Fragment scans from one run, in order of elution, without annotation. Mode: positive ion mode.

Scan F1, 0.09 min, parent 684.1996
strong (>30%): 221.085 341.018 355.070 359.029 429.089
medium (5-30%): 149.045 225.043 281.051 285.010 400.985

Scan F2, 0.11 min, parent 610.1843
strong (>30%): 221.085 285.010 355.070
medium (5-30%): 149.045 239.095 266.999 281.051 299.062 400.985 415.037

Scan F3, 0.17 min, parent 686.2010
strong (>30%): 149.045 221.084 341.018 342.018 343.016 355.070 357.068 359.029 361.026 431.087

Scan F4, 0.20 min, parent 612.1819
strong (>30%): 221.084 355.070 356.071 357.068
medium (5-30%): 149.045 281.051 283.048 285.010 402.982 417.035

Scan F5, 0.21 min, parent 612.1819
strong (>30%): 355.045 356.052 357.041
medium (5-30%): 220.962 373.152 579.104 595.072
weak (<5%): 281.076 282.977 371.060

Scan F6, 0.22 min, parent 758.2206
strong (>30%): 149.045 221.084 281.051 299.062 341.018 355.070 359.029 415.037
medium (5-30%): 147.066 225.043

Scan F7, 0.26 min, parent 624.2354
strong (>30%): 149.045 221.084 225.043 239.095
medium (5-30%): 147.066 167.056 207.033 281.052 295.104 299.062

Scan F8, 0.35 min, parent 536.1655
strong (>30%): 149.045 281.051 299.062 415.037
medium (5-30%): 147.066 221.084 326.967 341.018 344.976 359.028

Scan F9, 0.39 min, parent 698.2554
strong (>30%): 149.045 221.085 225.043 239.095 281.051 295.102
medium (5-30%): 147.066 207.032 299.061 369.118

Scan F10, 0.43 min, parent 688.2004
strong (>30%): 431.048 432.026 433.090
medium (5-30%): 342.976 355.159 357.032 359.020 429.149 430.093 688.199

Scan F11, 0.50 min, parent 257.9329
strong (>30%): 108.895 214.832 240.171 241.128
medium (5-30%): 98.081 151.105 175.227 191.900 209.762 230.204

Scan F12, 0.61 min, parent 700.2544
strong (>30%): 221.049 222.177 223.027 295.214 296.178 297.054 369.147 370.209 371.169 683.215

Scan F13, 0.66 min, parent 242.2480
strong (>30%): 152.997 161.873 182.877 195.195 198.108 207.178 224.281 224.986
medium (5-30%): 169.953 215.105

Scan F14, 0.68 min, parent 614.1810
strong (>30%): 356.193 357.114 358.209 359.112
medium (5-30%): 222.105 355.138 360.107 581.289
weak (<5%): 284.173 597.337

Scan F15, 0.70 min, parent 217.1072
strong (>30%): 154.990 173.028 199.046
medium (5-30%): 128.973 142.907 157.155 157.959 189.047 199.820
weak (<5%): 175.999

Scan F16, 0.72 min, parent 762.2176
strong (>30%): 281.066 431.249 505.194 506.216 507.235 577.646
medium (5-30%): 283.170 343.007 430.268 433.177

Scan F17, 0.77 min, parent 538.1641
strong (>30%): 505.110 521.165
medium (5-30%): 281.032 282.975 299.192 520.177
weak (<5%): 406.867 478.691

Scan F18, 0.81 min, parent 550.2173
strong (>30%): 221.038 533.219
medium (5-30%): 239.138 295.014 369.231 443.113 491.861 506.010 513.911 532.199

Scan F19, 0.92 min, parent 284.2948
strong (>30%): 267.253
medium (5-30%): 133.168 143.135 164.050 193.189 223.002 225.278 227.041 239.261 249.301

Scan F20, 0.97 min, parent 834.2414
strong (>30%): 747.598
medium (5-30%): 282.064 284.953 355.042 356.041 357.014 504.199 505.162 736.806 785.724

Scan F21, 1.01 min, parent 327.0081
strong (>30%): 250.924
medium (5-30%): 174.944 309.137
weak (<5%): 249.072 267.048 281.053 283.154 311.333

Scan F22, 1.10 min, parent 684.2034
strong (>30%): 221.085 341.018 355.070 359.029 429.089
medium (5-30%): 149.045 225.043 281.052 285.010 400.985

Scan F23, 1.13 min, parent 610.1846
strong (>30%): 355.070
medium (5-30%): 149.045 221.085 239.095 266.999 281.051 285.010 299.062 400.985 415.037

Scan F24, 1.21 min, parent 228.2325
strong (>30%): 87.993 164.874 170.129 210.257 211.086
medium (5-30%): 113.986 116.013 149.105 167.034 174.108

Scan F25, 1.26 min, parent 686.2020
strong (>30%): 149.045 221.084 341.018 342.018 343.015 355.070 357.068 359.029 361.026 431.087

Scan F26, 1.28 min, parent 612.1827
strong (>30%): 221.085 355.070 356.071 357.068
medium (5-30%): 149.045 223.081 281.051 285.010 287.006 402.983

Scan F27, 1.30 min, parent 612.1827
strong (>30%): 355.044 356.096 357.070
medium (5-30%): 220.999 223.090 579.221 595.115
weak (<5%): 281.092 373.092

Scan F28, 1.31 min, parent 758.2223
strong (>30%): 149.045 221.084 281.051 299.062 341.017 355.070 359.029 415.037 429.088
medium (5-30%): 225.043

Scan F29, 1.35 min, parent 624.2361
strong (>30%): 149.045 221.084 225.043 239.095 281.051
medium (5-30%): 147.065 207.033 295.103 299.062
weak (<5%): 167.055

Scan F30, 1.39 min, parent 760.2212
strong (>30%): 280.959 283.016 431.157 503.188 505.131
medium (5-30%): 281.984 342.960 429.091 430.094 504.190

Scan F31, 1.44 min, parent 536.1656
strong (>30%): 149.045 281.051 299.062 415.037
medium (5-30%): 147.066 221.084 326.964 341.019 344.978 359.029

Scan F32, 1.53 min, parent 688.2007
strong (>30%): 431.184 432.173 433.220
medium (5-30%): 223.107 343.091 344.211 357.091 358.274 429.189 430.239

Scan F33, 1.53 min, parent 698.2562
strong (>30%): 149.045 221.084 225.043 239.096 295.103
medium (5-30%): 147.065 207.033 281.052 299.062 369.124

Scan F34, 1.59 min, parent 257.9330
strong (>30%): 198.144 212.193 240.192 241.102
medium (5-30%): 82.978 125.089 164.973 171.120 215.194 215.976

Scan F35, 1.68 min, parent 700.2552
strong (>30%): 221.056 295.168 296.171 297.094 369.163 371.243 683.344
medium (5-30%): 223.178 370.228 445.074

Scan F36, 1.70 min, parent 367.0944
strong (>30%): 309.099 340.192
medium (5-30%): 221.166 231.091 282.979 285.355 307.074 320.942 322.975 323.965

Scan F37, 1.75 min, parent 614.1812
strong (>30%): 356.085 357.037 358.095 359.121
medium (5-30%): 222.948 341.237 355.043 373.226 581.120 597.125

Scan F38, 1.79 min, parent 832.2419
strong (>30%): 281.012 355.111
medium (5-30%): 221.043 267.077 341.171 429.288 503.254 577.206 745.450 823.682

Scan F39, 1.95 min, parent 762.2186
strong (>30%): 280.961 282.052 283.007 430.934 431.888 505.041 507.114 577.659
medium (5-30%): 429.947 433.112

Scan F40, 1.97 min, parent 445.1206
strong (>30%): 429.165
medium (5-30%): 427.149 428.257

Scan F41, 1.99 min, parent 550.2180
strong (>30%): 220.986 533.124
medium (5-30%): 239.120 295.124 369.086 443.063 531.079 532.038

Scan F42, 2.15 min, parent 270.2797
strong (>30%): 235.096 252.200 253.035 253.766
medium (5-30%): 151.198 199.044 211.139 213.219 225.152 230.116

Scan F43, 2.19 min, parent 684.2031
strong (>30%): 221.085 341.018 355.070 359.029 429.089
medium (5-30%): 149.045 225.043 281.052 285.010 400.985

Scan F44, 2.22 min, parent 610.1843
strong (>30%): 221.085 355.070
medium (5-30%): 149.045 239.095 266.999 281.051 285.010 299.062 400.985 415.037

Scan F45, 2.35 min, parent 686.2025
strong (>30%): 149.045 221.085 341.018 342.018 343.015 355.070 357.068 359.029 361.026 431.087

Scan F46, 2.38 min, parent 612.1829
strong (>30%): 221.084 355.070 356.070 357.067
medium (5-30%): 149.045 223.081 281.051 285.010 287.007 402.982

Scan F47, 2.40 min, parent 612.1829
strong (>30%): 355.078 356.115 357.112
medium (5-30%): 373.200 579.173 595.260
weak (<5%): 221.152

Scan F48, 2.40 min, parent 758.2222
strong (>30%): 149.045 221.084 281.051 299.062 341.018 355.070 359.029 415.037
medium (5-30%): 147.066 225.043

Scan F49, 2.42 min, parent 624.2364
strong (>30%): 149.045 221.084 225.043 239.095 295.103
medium (5-30%): 147.066 207.032 281.051 299.061 369.122

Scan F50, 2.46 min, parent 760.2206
strong (>30%): 281.059 282.103 283.049 299.183 429.104 430.126 431.132 503.234 504.329 505.197

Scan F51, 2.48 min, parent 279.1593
strong (>30%): 205.033
medium (5-30%): 149.045 166.955 243.174 261.052 261.881

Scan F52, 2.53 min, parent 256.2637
strong (>30%): 197.104 229.196 238.218 239.217
medium (5-30%): 111.092 140.177 186.194 210.251 215.062 216.007

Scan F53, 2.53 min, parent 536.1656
strong (>30%): 149.045 281.051 299.062 415.037
medium (5-30%): 147.066 221.085 326.966 341.018 344.977 359.027

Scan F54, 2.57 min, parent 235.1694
strong (>30%): 179.094 216.978
medium (5-30%): 137.171 151.025 189.139 191.028 207.132 218.047
weak (<5%): 153.200

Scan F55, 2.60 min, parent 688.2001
strong (>30%): 430.192 431.124 432.103 433.096
medium (5-30%): 343.107 345.101 356.123 357.197 359.101 670.380

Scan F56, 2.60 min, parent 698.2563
strong (>30%): 149.045 221.084 225.043 239.095 281.052 299.062
medium (5-30%): 147.066 207.032 566.901 664.521

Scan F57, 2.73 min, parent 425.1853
strong (>30%): 367.105
medium (5-30%): 407.102

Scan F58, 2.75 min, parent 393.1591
strong (>30%): 337.031 375.253
medium (5-30%): 313.296 347.206 348.279 357.198 361.185 376.270 384.218 384.994

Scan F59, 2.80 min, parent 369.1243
strong (>30%): 162.039 219.059
medium (5-30%): 116.071 160.043 161.046 176.071 217.065 218.068 222.038 337.104

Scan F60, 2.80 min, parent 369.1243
strong (>30%): 161.970
medium (5-30%): 159.943 160.994 208.045 233.935 337.068
weak (<5%): 115.999 209.041

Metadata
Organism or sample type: Homo sapiens
Instrument: LTQ Orbitrap Velos
Method: lipidomics, positive mode
Material: Calu-3 2B4 cells
Treatment: MERS-CoV delta16 mutant infection
Time: 0 hours
Study: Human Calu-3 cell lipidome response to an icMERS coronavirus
